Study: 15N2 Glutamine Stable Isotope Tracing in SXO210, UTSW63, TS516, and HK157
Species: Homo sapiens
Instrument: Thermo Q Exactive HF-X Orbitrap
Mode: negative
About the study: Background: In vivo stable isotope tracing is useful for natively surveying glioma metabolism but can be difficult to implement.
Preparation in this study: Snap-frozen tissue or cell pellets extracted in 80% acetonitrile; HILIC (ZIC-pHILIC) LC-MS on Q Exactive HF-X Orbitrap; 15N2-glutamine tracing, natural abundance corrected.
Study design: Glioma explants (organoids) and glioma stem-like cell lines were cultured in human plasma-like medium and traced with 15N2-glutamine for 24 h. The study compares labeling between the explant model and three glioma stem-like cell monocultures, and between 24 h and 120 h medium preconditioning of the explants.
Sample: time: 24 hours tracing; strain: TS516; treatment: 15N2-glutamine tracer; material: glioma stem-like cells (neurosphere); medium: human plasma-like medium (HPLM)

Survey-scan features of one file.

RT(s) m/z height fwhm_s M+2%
433 78.959 5.7e5 7 -
433 254.033 3.9e5 8 -
433 256.030 1.4e5 7 -
433 274.051 1.1e5 8 -
433 415.138 9.6e4 5 -
433 431.112 7.5e4 5 -
433 281.052 7.4e4 8 -
433 376.137 7.2e4 8 -
433 196.023 6.6e4 6 -
433 152.002 6.5e4 6 -
433 414.010 6.3e4 8 -
433 272.004 6.0e4 7 -
433 336.036 5.8e4 7 -
433 480.039 4.9e4 8 -
433 496.013 4.5e4 7 -
433 132.030 4.0e4 9 -
433 471.968 4.0e4 7 -
433 389.966 3.8e4 6 -
433 375.989 3.7e4 7 -
434 270.007 1.5e5 8 -
434 373.991 1.1e5 7 -
434 369.120 6.3e4 7 -
434 196.124 5.1e4 9 -
434 352.010 4.6e4 5 -
434 311.991 4.1e4 6 -
435 217.048 4.4e5 8 29
435 105.019 1.0e5 19 -
435 132.923 7.0e4 35 -
435 254.884 4.9e4 27 -
435 383.114 4.4e4 12 -
435 74.033 3.8e4 32 -
436 215.038 5.4e4 11 -
437 94.925 4.5e5 7 -
437 222.936 6.7e4 25 -
437 224.855 6.3e4 19 -
437 119.011 5.7e4 26 -
437 153.017 5.0e4 33 -
437 156.965 4.6e4 14 -
439 169.015 6.3e5 15 -
439 113.024 4.4e5 42 -
439 118.969 2.1e5 22 -
439 214.973 1.1e5 15 -
439 89.026 5.6e4 8 -
439 124.040 5.6e4 64 -
439 196.900 5.1e4 6 -
439 307.084 5.1e4 28 -
439 74.962 4.3e4 23 -
439 224.013 3.7e4 18 -
440 187.097 2.1e5 11 -
440 71.014 2.0e5 31 -
440 135.921 5.6e4 16 -
440 278.903 3.9e4 25 -
441 116.972 6.3e5 18 -
441 72.993 6.1e5 25 -
441 119.947 4.9e5 23 -
441 179.056 4.1e5 41 -
441 135.029 2.9e5 4 -
441 121.944 1.5e5 23 -
441 238.910 9.6e4 26 -
441 161.045 9.6e4 45 -
441 205.052 4.4e4 50 -
441 88.005 4.1e4 19 -
441 212.874 3.8e4 20 -
442 130.051 5.8e5 4 -
442 200.023 4.9e5 8 -
442 132.946 1.3e5 23 -
442 215.090 1.1e5 13 -
442 232.979 1.0e5 54 -
442 155.037 4.8e4 22 -
442 328.925 4.4e4 21 -
442 211.083 3.7e4 6 -
443 139.984 1.9e5 7 -
443 255.016 4.5e4 31 -
444 130.062 7.1e5 3 -
444 188.020 6.8e5 3 -
444 167.020 5.4e5 5 -
444 188.009 1.8e5 6 -
444 225.019 1.2e5 10 -
444 227.016 1.1e5 8 -
444 190.006 5.1e4 5 -
444 160.010 4.5e4 9 -
446 288.049 6.7e5 8 -
446 111.020 3.4e5 9 -
446 190.017 3.2e5 3 -
446 287.052 3.2e5 8 -
446 239.077 1.4e5 32 -
446 283.102 1.4e5 6 -
446 323.079 7.4e4 8 -
446 119.037 6.9e4 26 -
446 225.976 6.5e4 6 -
446 119.059 5.5e4 29 -
446 219.034 4.5e4 16 -
446 286.912 4.5e4 10 -
446 194.905 4.4e4 19 -
446 275.046 4.0e4 5 -
446 95.014 3.7e4 22 -
446 229.013 3.6e4 12 -
446 253.009 3.6e4 7 -
447 112.017 5.3e5 7 -
447 289.046 3.3e5 7 -
